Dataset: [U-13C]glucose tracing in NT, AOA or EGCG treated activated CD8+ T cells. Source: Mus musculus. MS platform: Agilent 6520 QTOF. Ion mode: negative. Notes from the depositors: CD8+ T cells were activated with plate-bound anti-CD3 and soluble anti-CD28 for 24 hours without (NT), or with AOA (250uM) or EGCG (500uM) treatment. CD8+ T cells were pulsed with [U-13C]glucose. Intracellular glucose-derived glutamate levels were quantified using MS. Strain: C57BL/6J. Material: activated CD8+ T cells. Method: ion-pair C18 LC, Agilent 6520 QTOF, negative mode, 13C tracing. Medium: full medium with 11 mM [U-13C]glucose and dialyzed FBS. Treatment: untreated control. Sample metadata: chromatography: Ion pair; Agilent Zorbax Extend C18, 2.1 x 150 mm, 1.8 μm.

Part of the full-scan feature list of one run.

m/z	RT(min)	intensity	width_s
243.062	5.11	4.5e3	4
134.867	5.11	1.4e3	2
96.968	5.12	1.3e3	30
151.025	5.12	3.8e3	4
248.080	5.13	2.8e3	8
415.064	5.13	1.2e3	1
114.024	5.13	2.3e3	3
296.995	5.14	1.4e3	5
114.991	5.14	1.4e3	5
204.039	5.18	4.3e3	2
126.990	5.18	1.4e3	3
168.065	5.18	4.4e3	2
286.095	5.19	1.6e3	2
126.055	5.19	1.1e3	5
206.103	5.19	1.7e3	2
146.082	5.20	4.1e3	2
198.071	5.20	3.5e3	3
203.082	5.22	1.8e3	2
261.073	5.22	1.2e3	4
111.009	5.22	1.5e3	7
153.868	5.23	2.0e3	5
204.034	5.23	2.4e3	3
112.012	5.23	1.5e3	8
263.077	5.23	1.5e3	4
155.864	5.23	1.2e3	7
164.071	5.23	3.3e3	2
114.014	5.23	1.7e3	4
115.019	5.24	1.2e3	3
139.984	5.27	1.9e3	4
193.815	5.31	1.9e3	14
239.058	5.31	1.2e3	1
164.071	5.33	2.0e3	2
113.989	5.34	2.2e3	10
206.049	5.35	1.3e3	3
114.015	5.37	1.2e3	7
599.320	5.39	4.1e3	2
603.330	5.39	1.3e3	2
602.331	5.39	4.1e3	2
619.291	5.39	3.9e3	2
460.177	5.40	3.5e3	2
462.183	5.40	2.3e3	1
308.067	5.40	1.3e3	4
600.319	5.40	3.2e3	2
134.865	5.40	2.6e3	22
164.836	5.40	2.2e3	8
272.090	5.40	1.9e3	3
134.047	5.41	1.7e3	4
149.994	5.41	1.4e3	10
134.891	5.41	2.2e3	15
132.867	5.42	2.1e3	20
172.842	5.44	2.7e3	10
174.840	5.44	2.6e3	10
201.802	5.44	3.5e3	7
714.380	5.51	1.2e3	2
967.126	5.52	1.7e3	4
186.918	5.52	2.6e3	12
712.359	5.52	2.4e3	5
966.114	5.52	1.6e3	2
1007.090	5.52	1.6e3	3
1299.825	5.53	2.7e3	4
1012.085	5.53	2.1e3	4
638.433	5.53	1.7e3	4
566.519	5.53	1.4e3	2
776.298	5.53	4.8e3	4
928.160	5.53	4.6e3	4
817.260	5.53	3.0e3	4
1223.893	5.53	2.8e3	4
926.163	5.53	2.7e3	4
1155.955	5.53	1.9e3	3
1043.057	5.53	1.5e3	4
742.329	5.53	1.5e3	4
418.659	5.53	1.3e3	4
965.126	5.53	1.2e3	4
1154.957	5.53	1.2e3	3
1227.888	5.53	4.7e3	4
852.229	5.53	4.6e3	4
636.423	5.53	4.1e3	5
552.502	5.53	4.0e3	4
412.624	5.53	3.7e3	5
818.259	5.53	3.3e3	3
562.491	5.53	3.3e3	5
786.289	5.53	3.2e3	5
816.262	5.53	2.7e3	4
1233.887	5.53	1.8e3	4
114.894	5.53	1.7e3	5
1375.756	5.53	1.6e3	3
815.263	5.53	1.5e3	4
1221.898	5.53	1.5e3	4
1379.754	5.53	1.3e3	4
745.326	5.53	1.3e3	4
1114.996	5.53	1.3e3	3
741.328	5.53	1.3e3	3
858.221	5.54	4.7e3	4
1225.891	5.54	4.3e3	4
932.155	5.54	4.0e3	4
338.690	5.54	3.8e3	5
1301.822	5.54	3.5e3	4
1231.883	5.54	3.0e3	4
860.223	5.54	2.9e3	4
1305.819	5.54	2.6e3	4
626.434	5.54	2.3e3	5
488.563	5.54	2.3e3	5
1151.958	5.54	2.2e3	3
1297.827	5.54	1.7e3	4
700.368	5.54	1.7e3	4
744.326	5.54	1.6e3	4
1040.059	5.54	1.5e3	4
1078.027	5.54	1.5e3	3
1149.958	5.54	1.4e3	4
188.827	5.54	1.3e3	6
998.097	5.54	2.6e3	4
850.229	5.54	2.1e3	5
931.157	5.54	1.8e3	3
564.514	5.54	1.7e3	5
968.124	5.54	1.7e3	4
743.328	5.54	1.7e3	4
966.128	5.54	1.7e3	3
822.258	5.54	1.5e3	3
862.228	5.54	1.5e3	5
340.724	5.54	1.4e3	5
1077.022	5.54	1.2e3	3
195.811	5.56	2.7e3	3
199.805	5.56	1.8e3	3
197.808	5.57	3.4e3	3
248.974	5.57	2.0e3	7
191.019	5.59	1.4e3	8
179.056	5.59	1.3e3	5
193.026	5.59	2.5e3	14
195.033	5.59	1.4e3	7
120.928	5.60	3.4e3	5
714.388	5.60	2.2e3	4
414.660	5.60	1.2e3	4
642.453	5.60	2.2e3	5
862.241	5.60	1.6e3	5
492.589	5.61	2.9e3	5
344.724	5.61	2.3e3	5
488.585	5.61	1.7e3	3
266.796	5.61	2.7e3	5
490.593	5.61	2.7e3	5
566.524	5.61	2.6e3	4
638.452	5.61	2.0e3	4
790.318	5.61	1.8e3	4
418.657	5.61	1.8e3	5
270.790	5.61	1.5e3	4
862.253	5.61	1.2e3	3
490.589	5.62	2.8e3	2
268.793	5.62	2.7e3	5
788.315	5.62	2.0e3	4
716.387	5.62	2.0e3	4
342.726	5.62	3.5e3	5
564.524	5.62	2.4e3	4
416.659	5.62	1.9e3	5
568.520	5.62	1.9e3	5
1231.889	5.62	1.9e3	5
562.505	5.62	1.7e3	4
864.254	5.62	1.3e3	4
1016.115	5.62	1.2e3	5
128.960	5.62	1.2e3	4
340.727	5.62	2.5e3	6
494.586	5.62	2.0e3	5
712.377	5.62	1.7e3	3
818.258	5.62	1.5e3	4
718.385	5.62	1.3e3	4
792.316	5.62	1.3e3	4
1307.830	5.62	1.2e3	2
640.455	5.63	2.5e3	4
786.302	5.63	2.4e3	3
1012.104	5.63	2.2e3	4
1014.110	5.63	1.7e3	4
644.450	5.63	1.3e3	4
860.233	5.63	1.5e3	4
998.101	5.64	2.0e3	6
850.234	5.64	1.3e3	4
205.944	5.64	1.8e3	1
132.013	5.65	3.7e3	1
636.420	5.65	2.4e3	3
779.296	5.65	1.6e3	3
710.355	5.66	2.9e3	5
562.491	5.66	1.9e3	3
626.436	5.66	1.6e3	5
1010.083	5.67	2.0e3	2
464.590	5.67	1.3e3	4
114.894	5.68	1.7e3	6
466.588	5.68	1.4e3	5
188.826	5.68	1.2e3	6
186.919	5.68	2.2e3	3
540.522	5.69	1.4e3	4
542.518	5.69	1.2e3	4
316.724	5.70	2.3e3	5
318.721	5.70	2.1e3	5
314.726	5.70	1.3e3	5
242.791	5.70	1.3e3	5
191.020	5.72	1.5e3	8
174.839	5.73	2.5e3	8
172.842	5.73	2.3e3	8
226.979	5.75	1.1e3	1
134.893	5.76	2.2e3	8
201.802	5.77	3.1e3	7
956.979	5.78	2.4e3	9
179.056	5.78	2.2e3	6
215.033	5.79	4.6e3	4
134.864	5.79	1.1e3	3
193.815	5.80	1.2e3	4
217.030	5.80	1.6e3	4
957.972	5.81	4.0e3	9
226.981	5.81	1.5e3	4
248.972	5.82	2.8e3	9
1033.992	5.82	1.4e3	8
153.868	5.83	1.8e3	1
172.941	5.84	1.4e3	5
392.750	5.85	1.6e3	3
450.700	5.85	2.2e3	2
885.370	5.86	1.5e3	2
1202.133	5.86	1.3e3	2
733.474	5.86	1.5e3	5
568.620	5.87	1.9e3	2
741.471	5.87	1.4e3	3
95.011	5.87	1.5e3	3
918.350	5.87	1.5e3	6
887.368	5.87	1.1e3	5
568.614	5.87	2.3e3	5
708.490	5.87	2.0e3	5
788.435	5.87	1.2e3	5
614.557	5.88	2.9e3	5
592.572	5.88	2.5e3	6
821.408	5.88	2.0e3	5
1061.240	5.88	1.3e3	5
1290.079	5.88	1.2e3	5
556.599	5.88	4.3e3	6
793.430	5.88	3.0e3	6
797.427	5.88	2.9e3	5
1318.057	5.88	2.2e3	6
707.489	5.88	2.1e3	5
769.451	5.88	1.9e3	6
647.533	5.89	4.7e3	5
590.572	5.89	4.3e3	5
765.449	5.89	4.2e3	6
824.407	5.89	3.5e3	5
732.474	5.89	3.4e3	6
1086.221	5.89	2.9e3	5
588.576	5.89	2.6e3	6
941.324	5.89	2.6e3	5
939.327	5.89	2.0e3	5
998.284	5.89	2.0e3	5
1058.243	5.89	1.8e3	5
944.324	5.89	1.7e3	5
997.284	5.89	1.7e3	4
1118.201	5.89	1.5e3	5
156.877	5.89	1.3e3	6
1113.204	5.89	1.2e3	4
1055.244	5.89	1.2e3	5
677.511	5.89	4.3e3	5
589.573	5.89	3.8e3	6
767.447	5.89	3.7e3	5
764.450	5.89	3.6e3	5
908.348	5.89	3.3e3	5
646.535	5.89	3.1e3	5
332.752	5.89	2.6e3	6
1204.137	5.89	2.1e3	5
1056.243	5.89	1.7e3	5
709.491	5.89	1.6e3	5
1173.159	5.89	1.5e3	5
1232.119	5.89	1.3e3	5
1235.117	5.89	1.3e3	5
967.306	5.89	1.2e3	5
1022.269	5.89	1.2e3	5
566.590	5.90	3.8e3	5
823.407	5.90	3.6e3	5
825.406	5.90	3.5e3	5
651.530	5.90	3.4e3	5
617.555	5.90	3.1e3	5
913.344	5.90	2.8e3	5
822.409	5.90	2.6e3	5
881.367	5.90	2.6e3	5
848.391	5.90	2.2e3	6
593.574	5.90	2.1e3	5
1084.224	5.90	1.9e3	5
1175.158	5.90	1.5e3	5
1262.096	5.90	1.4e3	5
938.329	5.90	1.3e3	5
1292.077	5.90	1.2e3	5
858.385	5.90	3.6e3	6
882.367	5.90	3.3e3	5
390.710	5.90	3.2e3	6
1322.051	5.90	2.9e3	6
763.451	5.90	2.7e3	6
1090.220	5.90	2.4e3	5
1027.263	5.90	2.0e3	5
706.491	5.90	1.7e3	6
1437.971	5.90	1.7e3	5
645.535	5.90	1.6e3	5
1142.181	5.90	1.4e3	5
594.577	5.90	1.4e3	5
1114.205	5.90	1.3e3	5
1208.136	5.90	1.3e3	4
853.386	5.90	3.4e3	5
1024.266	5.90	3.3e3	6
911.344	5.90	3.3e3	5
508.638	5.90	2.9e3	5
274.793	5.90	2.7e3	6
1146.178	5.90	2.6e3	5
940.325	5.90	2.6e3	5
1000.282	5.90	2.4e3	5
909.348	5.90	1.8e3	5
1326.051	5.90	1.7e3	5
672.517	5.90	1.6e3	6
828.410	5.90	1.6e3	5
705.492	5.90	1.5e3	5
1316.059	5.90	1.4e3	5
879.370	5.90	1.2e3	5
740.466	5.91	4.6e3	5
766.447	5.91	4.0e3	5
591.572	5.91	3.5e3	5
214.837	5.91	3.1e3	6
1088.218	5.91	3.1e3	5
883.364	5.91	3.0e3	5
1034.261	5.91	2.8e3	6
999.283	5.91	2.3e3	5
1029.261	5.91	2.2e3	5
1144.179	5.91	2.2e3	5
1380.011	5.91	1.6e3	5
587.577	5.91	1.5e3	5
974.300	5.91	4.4e3	6
966.306	5.91	3.7e3	6
768.448	5.91	2.7e3	6
1324.052	5.91	2.7e3	5
969.303	5.91	2.4e3	5
880.369	5.91	2.3e3	5
1059.241	5.91	2.0e3	5
762.454	5.91	1.5e3	5
1202.141	5.91	1.5e3	5
1378.013	5.91	1.4e3	5
679.509	5.92	3.7e3	6
1320.053	5.92	3.2e3	5
739.469	5.92	2.4e3	5
623.557	5.92	2.1e3	5
1057.243	5.92	2.0e3	5
827.408	5.92	2.0e3	5
964.311	5.92	1.6e3	5
1439.971	5.92	1.5e3	5
1174.159	5.92	1.5e3	5
1119.198	5.92	1.3e3	5
652.535	5.92	2.3e3	6
681.515	5.92	2.0e3	6
915.346	5.92	1.8e3	5
886.367	5.92	1.6e3	5
1150.179	5.92	1.4e3	6
906.349	5.92	1.2e3	5
916.344	5.92	3.0e3	6
976.306	5.92	2.6e3	6
654.542	5.92	1.7e3	3
1092.221	5.92	1.4e3	5
829.415	5.92	1.3e3	5
741.481	5.92	1.3e3	6
595.582	5.92	1.2e3	5
975.307	5.92	1.2e3	6
628.579	5.93	4.5e3	3
804.452	5.93	4.5e3	1
630.579	5.93	4.0e3	2
514.660	5.93	4.0e3	2
686.535	5.93	4.0e3	4
568.622	5.93	3.9e3	1
688.537	5.93	3.6e3	1
572.619	5.93	3.5e3	2
456.702	5.93	3.5e3	2
862.408	5.93	2.5e3	5
690.534	5.93	2.3e3	2
653.541	5.93	2.2e3	5
632.577	5.93	2.1e3	1
978.315	5.93	2.0e3	6
746.494	5.93	2.0e3	1
574.617	5.93	1.9e3	1
1038.287	5.93	1.8e3	1
340.784	5.93	1.8e3	2
980.327	5.93	1.7e3	1
864.410	5.93	1.6e3	2
655.544	5.93	1.5e3	1
920.361	5.93	1.5e3	5
1040.284	5.93	1.4e3	3
458.700	5.93	1.3e3	2
596.587	5.93	1.2e3	1
396.745	5.93	4.2e3	2
334.792	5.93	3.9e3	6
806.453	5.93	3.3e3	1
392.750	5.93	3.2e3	2
580.649	5.93	3.2e3	1
398.741	5.93	1.9e3	6
162.912	5.93	1.8e3	1
516.656	5.93	1.6e3	1
346.818	5.94	4.5e3	1
462.735	5.94	4.0e3	1
520.694	5.94	3.7e3	1
404.775	5.94	3.5e3	1
464.734	5.94	3.4e3	1
136.983	5.94	3.2e3	1
406.774	5.94	2.6e3	1
160.915	5.94	2.5e3	1
957.970	5.94	2.5e3	2
86.986	5.94	2.4e3	1
348.816	5.94	2.2e3	1
